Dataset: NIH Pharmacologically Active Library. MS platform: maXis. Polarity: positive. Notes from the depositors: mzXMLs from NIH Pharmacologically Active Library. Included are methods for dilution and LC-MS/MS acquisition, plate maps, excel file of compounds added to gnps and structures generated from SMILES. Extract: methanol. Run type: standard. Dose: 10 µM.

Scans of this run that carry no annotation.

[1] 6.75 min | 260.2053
|m/e|rel_int|
|-----|-----|
|58.9343|64|
|99.8870|57|
|106.0768|57|
|174.0926|66|
|206.1445|59|
|214.1244|79|
|215.1366|123|
|228.1432|70|
|229.1419|75|
|230.1519|188|
|238.9669|63|
|244.1697|999|
|245.1756|349|
|245.2128|59|

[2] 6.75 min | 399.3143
|m/e|rel_int|
|-----|-----|
|102.9294|112|
|111.0975|135|
|116.9737|146|
|119.1036|160|
|145.0181|152|
|147.1131|112|
|162.9888|129|
|186.0099|171|
|253.1028|126|
|280.0775|126|
|323.7148|118|
|334.2336|138|
|370.1384|115|
|399.3114|999|

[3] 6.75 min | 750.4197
|m/e|rel_int|
|-----|-----|
|216.9205|215|
|249.1901|202|
|385.2303|219|
|495.2426|320|
|575.3703|215|
|653.2944|270|
|686.4335|257|
|693.3431|282|
|695.3412|232|
|709.3763|999|
|710.3882|995|
|711.3801|603|
|712.3848|219|
|747.3988|434|

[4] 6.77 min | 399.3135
|m/e|rel_int|
|-----|-----|
|119.0818|363|
|132.1102|389|
|146.0745|305|
|154.0191|324|
|246.0519|383|
|249.9887|305|
|273.0723|350|
|299.2264|409|
|305.2087|357|
|325.1450|590|
|352.6780|532|
|396.3170|311|
|397.3676|305|
|399.3097|999|

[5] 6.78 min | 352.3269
|m/e|rel_int|
|-----|-----|
|99.0612|714|
|111.0698|874|
|121.0971|856|
|135.1171|606|
|136.1207|624|
|137.0115|696|
|137.1373|696|
|195.1644|999|
|223.2091|803|
|238.0355|642|
|267.1588|571|
|285.1833|678|
|288.2838|571|
|303.1849|928|

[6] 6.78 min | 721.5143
|m/e|rel_int|
|-----|-----|
|220.9254|79|
|232.9442|83|
|423.3122|86|
|478.3022|83|
|495.2683|214|
|496.2643|75|
|497.2749|84|
|500.0108|81|
|551.3262|109|
|551.3430|128|
|586.4944|83|
|607.3948|242|
|685.4368|999|
|721.5056|843|

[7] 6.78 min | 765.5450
|m/e|rel_int|
|-----|-----|
|134.0941|721|
|184.8841|754|
|201.9793|803|
|226.9475|754|
|319.1616|688|
|340.2275|737|
|372.1705|573|
|374.2968|721|
|388.0479|721|
|670.9556|721|
|686.4285|999|
|687.4368|737|
|691.8506|671|
|725.3744|639|

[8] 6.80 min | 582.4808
|m/e|rel_int|
|-----|-----|
|72.8780|99|
|102.0925|488|
|115.0368|130|
|123.1152|259|
|124.1204|80|
|128.1047|136|
|133.0496|82|
|311.2946|999|
|312.3033|344|
|316.2060|86|
|368.3547|750|
|369.3561|272|
|394.3642|133|
|582.4728|102|

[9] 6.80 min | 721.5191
|m/e|rel_int|
|-----|-----|
|142.8806|51|
|268.1719|66|
|328.0687|51|
|365.2527|54|
|438.9108|56|
|439.2038|137|
|444.7552|72|
|495.2637|134|
|496.2622|94|
|496.3052|55|
|607.3995|99|
|663.4332|56|
|685.1336|56|
|685.4317|999|

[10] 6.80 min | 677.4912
|m/e|rel_int|
|-----|-----|
|383.1365|466|
|392.8136|171|
|407.9502|195|
|439.2019|536|
|440.2087|326|
|484.1343|198|
|495.2647|999|
|496.2697|186|
|551.3298|688|
|552.3124|195|
|607.3813|332|
|608.3925|295|
|663.4612|204|
|664.4587|271|

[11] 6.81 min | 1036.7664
|m/e|rel_int|
|-----|-----|
|132.9899|116|
|205.1280|114|
|210.9959|107|
|270.9691|109|
|334.9538|150|
|344.9755|111|
|346.9782|100|
|373.2419|109|
|374.3002|999|
|375.3004|345|
|376.3077|104|
|685.2378|102|
|685.4371|286|
|845.3428|120|

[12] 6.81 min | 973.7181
|m/e|rel_int|
|-----|-----|
|116.0390|116|
|132.9853|128|
|167.0407|114|
|272.3107|160|
|307.2142|109|
|309.1281|190|
|311.2529|727|
|312.2556|200|
|607.3926|137|
|625.8014|112|
|685.4327|999|
|686.4429|576|
|687.4498|172|
|824.2906|112|

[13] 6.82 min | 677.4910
|m/e|rel_int|
|-----|-----|
|161.1263|108|
|327.0800|264|
|363.1727|118|
|383.1373|437|
|438.3901|75|
|439.2024|661|
|440.2005|157|
|495.2650|999|
|496.2700|213|
|551.3268|397|
|552.3240|101|
|607.3829|244|
|608.3959|112|
|663.4536|113|

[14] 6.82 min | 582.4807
|m/e|rel_int|
|-----|-----|
|102.0883|139|
|123.1129|131|
|133.0543|159|
|157.1070|139|
|211.1088|150|
|302.8624|131|
|310.2393|120|
|311.2932|999|
|350.3567|125|
|358.2763|134|
|368.3510|754|
|369.3564|476|
|407.3156|128|
|453.2787|145|

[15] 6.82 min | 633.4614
|m/e|rel_int|
|-----|-----|
|123.1137|73|
|242.8434|88|
|303.1673|80|
|351.2737|87|
|360.0378|69|
|457.3387|66|
|461.2757|68|
|476.2972|76|
|506.5201|88|
|552.3643|76|
|587.4100|64|
|607.3783|106|
|631.4561|69|
|633.4531|999|

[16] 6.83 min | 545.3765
|m/e|rel_int|
|-----|-----|
|122.0934|926|
|151.1181|563|
|159.1191|999|
|161.1364|945|
|310.9023|799|
|330.7999|563|
|336.8070|636|
|338.2294|672|
|362.9174|781|
|448.2798|527|
|486.0151|690|
|506.2738|727|
|521.3233|727|
|543.2899|600|

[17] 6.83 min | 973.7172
|m/e|rel_int|
|-----|-----|
|172.7923|151|
|197.9825|148|
|309.1384|462|
|309.1641|145|
|311.1269|142|
|311.2547|551|
|312.2638|290|
|313.1985|178|
|365.8085|148|
|465.3755|142|
|685.4295|999|
|686.3641|172|
|686.4390|362|
|687.4467|270|

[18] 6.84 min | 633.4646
|m/e|rel_int|
|-----|-----|
|140.9886|399|
|155.0384|486|
|174.1240|356|
|201.0779|460|
|295.1468|504|
|364.3978|365|
|386.1368|391|
|437.2377|999|
|470.7538|426|
|490.5409|391|
|520.5559|452|
|620.5655|408|
|630.7410|486|
|631.0309|356|

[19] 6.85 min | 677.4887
|m/e|rel_int|
|-----|-----|
|251.0397|173|
|320.8740|148|
|363.1755|198|
|383.1386|349|
|384.1396|184|
|439.2021|874|
|495.2630|999|
|496.2814|229|
|551.3272|611|
|552.3367|260|
|578.7597|181|
|607.3921|859|
|608.3867|282|
|663.4482|167|

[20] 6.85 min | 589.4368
|m/e|rel_int|
|-----|-----|
|181.0488|553|
|342.2753|569|
|355.0365|738|
|393.2131|999|
|393.7140|722|
|416.0829|707|
|434.7641|615|
|455.1071|676|
|476.2193|584|
|484.3101|676|
|499.3744|523|
|530.3876|584|
|570.0117|538|
|573.4476|661|

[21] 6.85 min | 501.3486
|m/e|rel_int|
|-----|-----|
|102.0930|722|
|151.0693|814|
|214.1533|684|
|257.1765|832|
|287.8277|629|
|309.2097|777|
|323.1776|740|
|326.1685|758|
|341.3406|814|
|352.1735|703|
|372.7196|758|
|379.2338|999|
|414.7199|832|
|415.2754|666|

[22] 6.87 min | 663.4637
|m/e|rel_int|
|-----|-----|
|251.0464|143|
|307.1098|65|
|327.0772|419|
|328.0816|82|
|383.1404|999|
|384.1434|136|
|439.2021|889|
|440.2046|243|
|495.2636|858|
|496.2662|387|
|497.2675|65|
|551.3287|325|
|552.3284|141|
|607.3889|120|

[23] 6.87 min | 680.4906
|m/e|rel_int|
|-----|-----|
|327.0752|191|
|383.1345|622|
|439.2024|999|
|440.2058|499|
|441.2083|156|
|495.2661|553|
|496.2620|370|
|551.3256|614|
|552.3260|242|
|607.3889|490|
|608.3909|406|
|663.4346|149|
|677.4626|191|
|678.4536|164|

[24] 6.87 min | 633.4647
|m/e|rel_int|
|-----|-----|
|191.1507|138|
|202.1009|141|
|219.1628|148|
|244.1200|145|
|245.0849|138|
|287.1561|188|
|324.7538|141|
|329.2021|152|
|368.1344|159|
|387.9929|138|
|395.1686|134|
|421.2997|145|
|524.2998|145|
|633.4573|999|

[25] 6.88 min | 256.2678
|m/e|rel_int|
|-----|-----|
|88.0805|716|
|98.9008|683|
|102.0881|699|
|107.9296|932|
|112.0814|666|
|115.9641|716|
|149.1381|733|
|156.0835|733|
|170.0865|833|
|171.1011|983|
|184.1173|999|
|185.1205|633|
|198.1171|916|
|214.1242|799|

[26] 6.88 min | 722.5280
|m/e|rel_int|
|-----|-----|
|137.0161|21|
|254.8772|22|
|414.3998|25|
|439.1931|37|
|495.2658|36|
|551.3202|34|
|608.3758|31|
|663.4424|26|
|682.9467|21|
|684.5095|25|
|685.0273|24|
|685.4340|999|
|685.9358|23|
|686.4390|253|

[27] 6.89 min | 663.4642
|m/e|rel_int|
|-----|-----|
|307.1081|89|
|327.0793|439|
|328.0804|89|
|383.1417|927|
|384.1446|188|
|439.2022|956|
|440.2077|366|
|441.2121|92|
|495.2656|999|
|496.2684|362|
|497.2710|102|
|551.3306|415|
|552.3320|125|
|607.3876|152|

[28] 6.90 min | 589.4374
|m/e|rel_int|
|-----|-----|
|57.0069|127|
|147.0867|137|
|323.0885|140|
|344.0527|111|
|353.1905|143|
|364.0829|150|
|368.3525|107|
|375.2333|143|
|393.2091|114|
|409.2747|172|
|527.3536|104|
|587.3049|114|
|587.4302|107|
|589.4294|999|

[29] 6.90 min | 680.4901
|m/e|rel_int|
|-----|-----|
|383.1389|301|
|384.1453|150|
|439.2017|568|
|440.2064|142|
|495.2655|999|
|496.2657|301|
|497.2651|205|
|551.3233|821|
|552.3325|366|
|607.3880|426|
|608.3913|239|
|623.3954|113|
|677.4778|431|
|678.4812|165|

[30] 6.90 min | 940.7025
|m/e|rel_int|
|-----|-----|
|278.2088|119|
|280.1608|103|
|281.1912|103|
|367.8294|103|
|391.2815|116|
|450.8209|101|
|540.7515|119|
|575.8958|123|
|626.2710|110|
|685.4375|999|
|686.4378|988|
|687.4304|255|
|688.4440|101|
|704.4564|105|

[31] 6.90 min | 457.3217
|m/e|rel_int|
|-----|-----|
|107.0898|686|
|132.0783|656|
|134.0988|999|
|137.0022|566|
|149.1285|566|
|151.1575|790|
|155.1674|746|
|175.0130|596|
|206.8624|626|
|255.0618|626|
|343.1784|746|
|345.1537|582|
|399.2189|596|
|404.7656|641|

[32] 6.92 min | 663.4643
|m/e|rel_int|
|-----|-----|
|251.0466|64|
|307.1115|102|
|327.0795|392|
|328.0837|74|
|383.1410|748|
|384.1438|228|
|439.2033|999|
|440.2065|235|
|495.2651|867|
|496.2687|335|
|497.2681|79|
|551.3282|349|
|552.3317|199|
|607.3918|105|

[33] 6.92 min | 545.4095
|m/e|rel_int|
|-----|-----|
|199.0596|864|
|213.1382|644|
|289.1328|762|
|319.2292|661|
|320.0014|677|
|349.1847|626|
|365.7481|610|
|393.8052|593|
|415.0771|711|
|425.2926|745|
|425.7236|626|
|443.7955|695|
|520.3293|626|
|529.2841|999|

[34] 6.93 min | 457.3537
|m/e|rel_int|
|-----|-----|
|204.1093|78|
|211.1120|122|
|227.0795|85|
|256.0640|107|
|286.0243|117|
|291.0005|117|
|295.1984|127|
|302.1048|122|
|323.0348|110|
|333.3029|78|
|339.1305|95|
|352.1364|81|
|432.5140|93|
|457.3518|999|

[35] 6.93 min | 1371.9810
|m/e|rel_int|
|-----|-----|
|495.2607|179|
|496.2717|166|
|551.3207|311|
|552.3445|174|
|607.3914|573|
|608.3939|292|
|663.4505|999|
|664.4598|445|
|665.4678|391|
|708.5195|364|
|709.3828|206|
|709.5195|161|
|710.5242|147|
|711.3752|131|

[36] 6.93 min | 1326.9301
|m/e|rel_int|
|-----|-----|
|439.2055|272|
|463.4333|179|
|491.1278|183|
|495.2625|999|
|496.2618|288|
|551.3235|720|
|552.3384|211|
|577.0713|166|
|579.8189|170|
|607.3877|538|
|608.3813|250|
|663.4512|413|
|664.4592|439|
|665.4575|221|

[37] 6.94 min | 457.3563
|m/e|rel_int|
|-----|-----|
|131.0897|116|
|185.1342|138|
|187.0619|129|
|189.1693|135|
|264.1073|116|
|272.8337|102|
|282.1564|162|
|291.0887|96|
|309.6791|127|
|351.4308|99|
|357.1851|99|
|416.3065|132|
|450.5080|146|
|457.3498|999|

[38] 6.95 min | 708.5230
|m/e|rel_int|
|-----|-----|
|175.1499|129|
|214.1418|132|
|327.0787|216|
|363.4299|134|
|383.1361|211|
|439.2036|852|
|440.1940|515|
|495.2658|999|
|496.2693|244|
|551.3268|504|
|552.3354|363|
|607.3907|420|
|608.3993|189|
|663.4611|189|

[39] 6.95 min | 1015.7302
|m/e|rel_int|
|-----|-----|
|123.9367|106|
|201.0837|100|
|208.9429|93|
|296.2970|87|
|308.3251|85|
|351.2689|98|
|353.1380|116|
|357.2453|85|
|469.7140|89|
|577.3054|85|
|685.4349|999|
|686.4417|343|
|687.4384|185|
|688.4465|89|

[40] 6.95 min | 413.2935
|m/e|rel_int|
|-----|-----|
|133.0682|666|
|146.9852|882|
|147.1189|749|
|148.1178|749|
|186.1239|749|
|251.0314|783|
|253.0220|966|
|269.0270|982|
|287.0440|733|
|293.0620|666|
|305.0453|999|
|329.0651|716|
|333.2919|666|
|346.9048|866|

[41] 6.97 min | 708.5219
|m/e|rel_int|
|-----|-----|
|307.1069|184|
|383.1412|279|
|439.2050|488|
|440.2011|181|
|495.2657|999|
|496.2758|396|
|551.3313|655|
|552.3261|215|
|552.3361|241|
|607.3920|537|
|608.3994|212|
|609.3914|198|
|663.4573|373|
|664.4520|299|

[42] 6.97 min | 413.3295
|m/e|rel_int|
|-----|-----|
|107.9629|107|
|147.1174|190|
|217.1113|135|
|218.1183|107|
|237.1215|105|
|250.1744|142|
|287.0447|105|
|288.0374|122|
|292.0439|120|
|305.0462|122|
|311.0678|125|
|323.0600|110|
|345.0503|137|
|413.3259|999|

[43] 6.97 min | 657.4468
|m/e|rel_int|
|-----|-----|
|107.0516|266|
|149.0624|323|
|161.0851|362|
|163.1102|507|
|186.8879|205|
|219.1752|223|
|259.1699|278|
|267.1236|999|
|268.1269|540|
|323.1879|969|
|324.1841|302|
|415.1743|422|
|471.2394|235|
|527.3027|220|

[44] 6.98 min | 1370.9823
|m/e|rel_int|
|-----|-----|
|342.3310|156|
|495.2661|232|
|551.3234|407|
|552.3240|358|
|581.4737|139|
|607.3823|464|
|608.3882|371|
|663.4506|999|
|663.6248|221|
|664.4500|445|
|671.6368|136|
|708.4990|292|
|709.4918|142|
|727.4295|136|

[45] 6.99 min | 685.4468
|m/e|rel_int|
|-----|-----|
|440.2043|526|
|441.2018|571|
|491.3221|473|
|495.2546|420|
|497.2717|999|
|498.2750|578|
|538.0245|413|
|552.3212|481|
|553.3424|789|
|670.6006|428|
|683.4208|503|

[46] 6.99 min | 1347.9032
|m/e|rel_int|
|-----|-----|
|552.3331|11|
|607.3975|13|
|663.4559|15|
|685.4359|999|
|686.4396|470|
|687.4424|126|
|688.4469|21|

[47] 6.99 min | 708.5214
|m/e|rel_int|
|-----|-----|
|175.1342|145|
|197.0822|151|
|383.1361|484|
|439.2044|502|
|440.2036|262|
|441.2045|170|
|495.2605|626|
|496.2708|598|
|551.3203|999|
|552.3226|614|
|607.3907|688|
|608.3765|355|
|663.4641|157|
|664.4545|268|

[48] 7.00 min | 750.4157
|m/e|rel_int|
|-----|-----|
|259.1724|160|
|387.2047|226|
|505.1693|209|
|685.4332|465|
|686.4227|317|
|693.3546|215|
|694.3602|154|
|695.3525|228|
|709.3749|999|
|710.3784|465|
|711.3821|803|
|712.3796|350|
|713.3852|187|
|748.4282|157|

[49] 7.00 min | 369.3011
|m/e|rel_int|
|-----|-----|
|107.0858|815|
|110.0303|999|
|133.1005|734|
|214.7890|918|
|226.1599|734|
|244.1390|673|
|254.0585|958|
|254.1188|877|
|295.0105|755|
|299.0753|755|
|302.1914|795|
|324.3276|693|
|328.1021|775|
|350.2791|673|

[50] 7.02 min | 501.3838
|m/e|rel_int|
|-----|-----|
|96.0927|76|
|115.0167|97|
|131.1741|87|
|151.0709|156|
|179.0647|71|
|230.8894|97|
|239.0870|68|
|246.9927|75|
|252.1680|83|
|354.2012|81|
|402.1511|80|
|488.9514|90|
|499.1882|81|
|501.3780|999|

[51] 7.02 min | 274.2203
|m/e|rel_int|
|-----|-----|
|120.0766|54|
|189.1463|59|
|215.1292|58|
|216.1358|62|
|230.1546|118|
|231.1584|53|
|242.1516|83|
|243.1643|64|
|244.1658|157|
|249.1313|54|
|258.1846|999|
|259.1916|381|
|260.1978|79|
|274.2169|935|

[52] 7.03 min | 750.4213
|m/e|rel_int|
|-----|-----|
|333.0741|110|
|368.3609|120|
|387.2006|104|
|441.2960|94|
|685.4346|291|
|686.4503|99|
|693.3418|262|
|694.3458|133|
|695.3203|153|
|695.3544|168|
|709.3784|999|
|710.3772|503|
|711.3817|409|
|712.3802|240|

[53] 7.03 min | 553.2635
|m/e|rel_int|
|-----|-----|
|166.0958|821|
|173.1224|946|
|176.9907|696|
|186.8987|839|
|248.1043|839|
|322.1126|803|
|337.9518|999|
|360.9302|767|
|375.2488|696|
|486.0862|928|
|505.2899|803|
|515.8627|785|
|525.1439|749|
|550.6125|696|

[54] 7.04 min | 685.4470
|m/e|rel_int|
|-----|-----|
|328.0905|327|
|384.1429|649|
|441.2153|354|
|497.2749|999|
|498.2697|405|
|552.3232|331|
|553.3348|419|
|609.3841|350|
|613.6630|313|

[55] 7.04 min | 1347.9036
|m/e|rel_int|
|-----|-----|
|551.3228|13|
|607.3919|13|
|663.4510|14|
|664.4537|14|
|685.3322|12|
|685.4345|999|
|686.4375|423|
|687.4381|111|
|688.4438|20|

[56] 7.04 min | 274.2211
|m/e|rel_int|
|-----|-----|
|185.1192|114|
|191.1411|75|
|212.0497|82|
|218.1493|78|
|230.1537|171|
|244.1673|139|
|245.1702|127|
|246.1740|96|
|249.1374|136|
|258.1841|999|
|259.1886|365|
|260.1960|75|
|261.2104|86|
|274.2173|881|

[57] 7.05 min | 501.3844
|m/e|rel_int|
|-----|-----|
|118.1345|999|
|133.0428|943|
|158.9571|795|
|174.1239|740|
|180.0645|740|
|222.1249|795|
|236.1046|962|
|257.0646|943|
|371.7555|851|
|375.2635|925|
|397.1014|814|
|411.2816|832|
|415.7620|832|
|499.3652|759|

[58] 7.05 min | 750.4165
|m/e|rel_int|
|-----|-----|
|107.0629|75|
|216.9290|79|
|431.1171|82|
|489.1613|111|
|503.3135|98|
|685.4323|189|
|686.4144|82|
|693.3558|131|
|694.3375|114|
|695.3436|75|
|709.3813|871|
|710.3843|999|
|711.3734|518|
|712.3840|258|

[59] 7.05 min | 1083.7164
|m/e|rel_int|
|-----|-----|
|128.9562|95|
|296.8656|86|
|309.1268|144|
|417.4438|92|
|418.2834|88|
|421.2548|999|
|422.2566|358|
|423.2584|167|
|424.2746|126|
|425.2098|103|
|425.2856|196|
|685.4203|252|
|685.4354|167|
|686.4389|133|

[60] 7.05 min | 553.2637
|m/e|rel_int|
|-----|-----|
|117.9611|835|
|128.9562|799|
|133.0864|835|
|157.0646|999|
|176.1018|763|
|213.1059|763|
|216.1032|853|
|228.1992|817|
|234.0540|763|
|249.1300|835|
|304.8677|781|
|332.2277|781|
|419.1289|745|
|477.2836|763|
